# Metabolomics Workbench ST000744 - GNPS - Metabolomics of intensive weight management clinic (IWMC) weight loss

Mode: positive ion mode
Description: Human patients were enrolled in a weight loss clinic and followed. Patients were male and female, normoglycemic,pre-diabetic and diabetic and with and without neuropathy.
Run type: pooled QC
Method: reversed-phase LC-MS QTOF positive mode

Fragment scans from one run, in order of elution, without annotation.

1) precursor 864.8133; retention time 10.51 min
<pre>
591.531/100
590.519/63
579.523/34
577.513/55
576.508/35
567.526/47
566.521/39
565.511/96
564.509/55
563.502/32
</pre>

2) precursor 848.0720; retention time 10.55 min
<pre>
831.776/27
603.542/36
577.522/30
576.522/31
575.514/100
574.495/47
573.491/24
551.504/26
550.488/58
549.488/44
</pre>

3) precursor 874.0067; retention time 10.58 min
<pre>
856.764/17
856.731/25
602.516/14
601.512/25
600.510/60
599.485/15
577.529/30
576.509/100
575.499/81
574.494/34
</pre>

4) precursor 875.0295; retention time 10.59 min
<pre>
857.763/12
603.534/12
601.517/100
577.518/87
576.502/4
575.503/99
263.237/3
</pre>

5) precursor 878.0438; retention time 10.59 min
<pre>
860.780/13
606.550/6
604.537/84
603.533/56
580.536/31
579.533/22
578.521/100
577.517/69
576.507/34
575.504/21
</pre>

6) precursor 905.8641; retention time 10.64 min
<pre>
888.800/21
632.568/13
608.561/39
607.556/44
606.547/94
605.542/100
604.534/84
603.527/55
602.523/24
576.508/11
</pre>

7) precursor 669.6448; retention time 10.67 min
<pre>
372.362/52
371.360/100
370.356/86
369.351/25
</pre>

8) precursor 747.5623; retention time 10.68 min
<pre>
747.561/100
379.289/9
379.219/14
369.352/29
319.221/2
319.194/26
257.225/2
161.137/4
149.134/2
147.118/2
</pre>

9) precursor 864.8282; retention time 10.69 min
<pre>
605.549/20
593.549/3
591.535/100
579.535/14
577.520/77
565.519/93
563.504/34
551.504/12
</pre>

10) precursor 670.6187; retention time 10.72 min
<pre>
653.585/3
373.364/27
372.366/75
371.360/100
370.355/52
369.359/16
</pre>

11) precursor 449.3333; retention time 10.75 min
<pre>
449.339/100
102.127/3
88.115/2
74.095/2
59.062/46
</pre>

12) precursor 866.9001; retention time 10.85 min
<pre>
593.551/4
581.472/20
581.290/21
581.123/5
580.924/7
580.542/8
579.532/100
577.691/5
565.518/4
253.252/6
</pre>

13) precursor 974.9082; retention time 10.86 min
<pre>
974.909/100
956.966/2
873.784/17
873.747/1
872.808/1
872.769/4
605.559/2
605.521/1
603.548/1
88.112/10
</pre>

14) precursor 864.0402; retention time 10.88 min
<pre>
846.804/28
605.544/3
604.529/5
603.526/4
590.559/100
589.558/38
578.525/24
577.521/12
564.542/99
563.540/45
</pre>

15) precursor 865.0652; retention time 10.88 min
<pre>
847.804/27
591.557/100
590.560/51
589.556/11
579.534/41
578.519/23
565.545/85
564.549/61
563.541/11
563.510/19
</pre>

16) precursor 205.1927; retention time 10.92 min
<pre>
205.192/10
186.993/8
169.967/9
163.968/14
149.023/100
146.061/6
127.954/9
122.942/8
121.027/10
65.039/5
</pre>

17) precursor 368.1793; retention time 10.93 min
<pre>
368.183/15
323.317/24
201.158/12
149.130/4
147.114/4
101.059/7
90.128/4
90.118/7
89.116/55
88.112/100
</pre>

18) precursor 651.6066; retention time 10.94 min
<pre>
651.611/100
443.383/2
375.325/4
369.354/32
363.326/23
233.225/2
217.193/2
161.134/2
149.130/1
81.072/3
</pre>

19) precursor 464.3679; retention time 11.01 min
<pre>
464.371/100
377.232/5
343.022/9
88.117/7
74.097/71
</pre>

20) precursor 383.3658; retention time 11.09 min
<pre>
383.365/100
313.289/5
301.139/92
287.276/5
273.256/4
175.146/4
161.132/7
147.117/4
135.117/4
95.087/4
</pre>

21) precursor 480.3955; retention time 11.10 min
<pre>
480.392/100
463.409/5
463.385/6
462.258/14
445.361/2
167.993/26
90.117/5
89.115/28
89.075/2
88.112/69
</pre>

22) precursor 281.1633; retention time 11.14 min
<pre>
281.163/24
207.091/20
206.086/8
205.085/5
151.027/100
150.026/84
149.022/47
123.033/4
122.032/3
121.029/4
</pre>

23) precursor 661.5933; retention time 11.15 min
<pre>
661.598/100
601.382/1
476.234/10
383.326/1
383.131/1
301.162/4
301.139/25
</pre>

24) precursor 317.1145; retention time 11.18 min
<pre>
317.116/100
282.249/11
282.207/5
256.973/2
256.956/5
98.978/5
88.109/5
</pre>

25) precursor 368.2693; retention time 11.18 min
<pre>
368.271/75
323.313/4
102.131/5
90.120/8
89.116/50
88.113/100
</pre>

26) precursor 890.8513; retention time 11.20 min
<pre>
890.845/100
873.836/12
645.623/6
619.595/4
617.588/31
603.542/8
593.587/36
591.572/45
589.554/8
575.509/6
</pre>

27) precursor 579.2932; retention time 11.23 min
<pre>
579.293/19
301.141/100
</pre>

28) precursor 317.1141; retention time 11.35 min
<pre>
317.117/100
298.904/2
264.240/2
257.261/1
256.961/10
248.968/3
212.999/1
128.953/4
98.972/1
88.111/2
</pre>

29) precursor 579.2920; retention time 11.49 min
<pre>
579.292/17
301.141/100
</pre>

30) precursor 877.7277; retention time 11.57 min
<pre>
860.784/3
604.539/63
603.537/35
597.486/3
580.532/7
579.530/6
578.524/100
577.519/54
576.507/8
575.505/5
</pre>

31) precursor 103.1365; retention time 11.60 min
<pre>
86.006/13
75.098/12
61.086/87
61.068/13
61.049/76
60.083/56
60.046/100
59.992/19
59.070/15
58.066/16
</pre>

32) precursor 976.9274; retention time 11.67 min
<pre>
976.927/100
703.665/13
691.644/1
689.631/1
677.650/17
675.638/6
605.555/5
591.530/2
577.519/10
549.494/1
</pre>

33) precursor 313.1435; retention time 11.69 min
<pre>
313.145/57
296.191/4
269.035/14
239.074/8
226.997/4
205.087/28
187.030/4
149.023/100
91.055/82
65.040/4
</pre>

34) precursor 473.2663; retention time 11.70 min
<pre>
473.268/100
413.264/59
413.078/2
410.952/2
369.003/3
357.161/8
301.139/8
147.002/3
88.112/2
59.062/16
</pre>

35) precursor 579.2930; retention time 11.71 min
<pre>
579.295/18
301.141/100
</pre>

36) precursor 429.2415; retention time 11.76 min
<pre>
429.241/100
411.363/7
401.343/6
219.139/6
205.121/11
191.105/6
177.090/9
165.090/70
163.111/12
149.095/5
</pre>

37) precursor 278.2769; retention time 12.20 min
<pre>
205.086/14
158.012/7
149.023/100
121.028/4
98.976/3
</pre>

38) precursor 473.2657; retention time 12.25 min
<pre>
473.266/100
415.261/2
414.276/8
413.267/40
378.921/4
301.134/2
227.001/2
195.011/2
88.112/3
59.062/14
</pre>

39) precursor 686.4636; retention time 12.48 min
<pre>
408.311/5
391.284/100
279.160/33
261.147/3
205.085/8
167.032/5
149.022/26
</pre>
